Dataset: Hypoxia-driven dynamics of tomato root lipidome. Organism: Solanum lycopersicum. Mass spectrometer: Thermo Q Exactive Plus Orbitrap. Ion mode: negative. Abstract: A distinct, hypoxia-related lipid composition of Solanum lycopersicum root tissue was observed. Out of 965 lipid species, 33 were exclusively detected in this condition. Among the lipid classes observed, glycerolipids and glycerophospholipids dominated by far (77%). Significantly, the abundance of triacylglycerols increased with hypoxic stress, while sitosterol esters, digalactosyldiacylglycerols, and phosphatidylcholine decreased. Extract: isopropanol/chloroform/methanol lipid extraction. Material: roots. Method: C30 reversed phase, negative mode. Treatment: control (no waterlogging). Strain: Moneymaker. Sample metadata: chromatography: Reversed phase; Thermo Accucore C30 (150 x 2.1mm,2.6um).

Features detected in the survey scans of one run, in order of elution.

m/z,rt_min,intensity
114.933,15.19,5.8e5
130.928,15.19,3.6e5
259.901,15.19,3.0e5
199.850,15.19,2.8e5
112.980,15.19,1.9e5
439.052,15.19,1.8e5
256.906,15.19,1.7e5
336.856,15.19,1.6e5
115.915,15.19,1.5e5
158.968,15.19,1.3e5
115.960,15.19,1.1e5
334.855,15.19,1.1e5
159.039,15.19,1.0e5
485.042,15.19,9.3e4
198.864,15.19,8.0e4
144.916,15.19,7.7e4
116.923,15.19,7.5e4
338.858,15.19,7.4e4
118.923,15.22,6.5e5
585.410,15.22,2.0e5
158.982,15.22,1.2e5
158.981,15.22,1.1e5
333.856,15.22,1.0e5
158.911,15.22,7.4e4
643.179,15.24,2.2e5
115.879,15.27,9.2e4
612.522,15.27,8.4e4
599.426,15.32,1.3e5
726.499,15.32,9.8e4
146.922,15.35,3.2e5
136.890,15.35,1.9e5
773.534,15.38,1.3e5
877.453,15.38,1.1e5
828.450,15.38,7.9e4
702.509,15.43,2.2e5
778.561,15.43,1.4e5
740.524,15.45,8.0e5
134.893,15.45,5.3e5
114.933,15.45,4.6e5
567.382,15.45,3.0e5
951.513,15.45,1.2e5
133.922,15.48,6.1e5
761.534,15.48,2.5e5
766.540,15.48,1.1e5
954.660,15.48,1.0e5
159.039,15.48,9.1e4
260.899,15.48,8.3e4
937.611,15.48,7.5e4
582.511,15.51,1.5e5
754.540,15.56,5.1e5
411.385,15.56,3.0e5
927.657,15.56,1.1e5
913.535,15.56,8.0e4
112.981,15.59,1.9e5
112.946,15.59,1.6e5
653.473,15.59,9.9e4
867.545,15.59,8.4e4
842.592,15.61,1.6e5
523.356,15.61,9.1e4
146.922,15.67,3.1e5
601.344,15.69,4.3e5
499.373,15.72,3.6e5
963.627,15.72,3.1e5
147.920,15.72,2.3e5
131.060,15.72,1.9e5
843.651,15.72,7.9e4
825.574,15.78,2.5e5
158.968,15.80,1.1e5
190.921,15.83,9.1e4
100.925,15.88,4.7e5
627.457,15.88,2.4e5
113.023,15.88,1.9e5
334.855,15.88,1.8e5
407.169,15.88,8.8e4
583.137,15.88,7.8e4
144.928,15.88,7.5e4
439.052,15.93,2.1e5
333.856,15.93,1.4e5
115.959,15.93,1.3e5
133.922,15.96,7.7e5
157.900,15.96,1.3e5
989.642,15.96,1.3e5
417.876,15.96,1.2e5
659.425,15.96,1.1e5
112.981,15.99,1.9e5
102.931,15.99,1.7e5
173.925,15.99,1.2e5
176.912,15.99,9.6e4
303.899,16.01,3.9e5
226.978,16.01,3.0e5
160.917,16.01,2.8e5
749.534,16.01,2.6e5
336.856,16.01,2.3e5
213.910,16.01,2.2e5
146.927,16.01,1.5e5
115.915,16.01,1.5e5
119.923,16.01,9.7e4
690.508,16.01,9.2e4
812.545,16.01,7.8e4
144.865,16.01,7.5e4
133.922,16.04,8.2e5
189.920,16.04,5.9e5
100.925,16.04,5.2e5
145.930,16.04,4.8e5
199.850,16.04,4.4e5
130.928,16.04,3.6e5
131.914,16.04,2.8e5
134.921,16.04,2.4e5
201.858,16.04,2.2e5
136.890,16.04,2.1e5
101.940,16.04,1.5e5
112.989,16.04,1.4e5
158.968,16.04,1.3e5
260.899,16.04,1.3e5
115.924,16.04,1.1e5
274.896,16.04,1.1e5
335.856,16.04,1.1e5
198.864,16.04,1.1e5
116.931,16.04,9.7e4
144.916,16.04,9.1e4
115.941,16.04,8.8e4
144.959,16.04,8.2e4
114.933,16.07,7.5e5
101.932,16.07,7.4e5
142.928,16.07,6.6e5
117.918,16.07,6.6e5
134.893,16.07,6.3e5
259.901,16.07,4.0e5
256.906,16.07,2.2e5
118.935,16.07,1.9e5
115.878,16.07,1.5e5
330.857,16.07,1.5e5
112.945,16.07,1.5e5
118.931,16.07,1.3e5
210.916,16.07,1.3e5
116.924,16.07,1.2e5
158.909,16.07,1.2e5
116.886,16.07,8.9e4
135.894,16.07,8.1e4
599.426,16.09,1.4e5
613.441,16.09,1.2e5
200.851,16.09,1.1e5
160.934,16.09,8.3e4
304.899,16.09,7.5e4
332.855,16.09,7.4e4
128.927,16.12,1.4e5
159.039,16.12,1.2e5
116.968,16.12,8.3e4
754.540,16.15,1.0e5
792.577,16.18,2.1e5
112.981,16.18,1.8e5
807.551,16.18,1.1e5
625.441,16.20,1.4e5
629.500,16.23,1.3e5
775.550,16.23,7.9e4
742.540,16.25,4.3e5
239.060,16.28,2.0e5
165.040,16.28,1.9e5
223.028,16.28,8.3e4
146.922,16.31,3.2e5
871.619,16.33,1.1e5
521.437,16.35,6.8e5
856.608,16.35,3.1e5
112.980,16.35,1.9e5
581.527,16.35,1.5e5
584.526,16.35,8.0e4
112.998,16.35,7.5e4
695.503,16.35,7.5e4
114.933,16.38,3.9e5
813.574,16.38,3.3e5
989.642,16.38,2.3e5
112.946,16.38,1.6e5
113.925,16.44,8.0e5
807.515,16.44,1.3e5
719.514,16.46,5.3e5
148.938,16.46,1.2e5
599.426,16.49,5.9e5
113.023,16.49,2.0e5
158.910,16.49,9.8e4
134.893,16.52,7.4e5
134.921,16.52,2.1e5
593.494,16.52,1.4e5
645.431,16.52,1.2e5
594.498,16.52,9.0e4
977.642,16.52,7.8e4
142.928,16.54,5.3e5
115.878,16.54,1.1e5
775.482,16.54,8.0e4
661.506,16.54,7.6e4
705.513,16.54,7.4e4
342.855,16.57,3.1e5
128.927,16.57,2.0e5
343.853,16.57,8.6e4
332.827,16.57,7.7e4
114.933,16.62,7.0e5
201.858,16.65,3.5e5
134.921,16.65,2.6e5
115.960,16.65,1.5e5
159.039,16.65,1.3e5
667.488,16.65,8.2e4
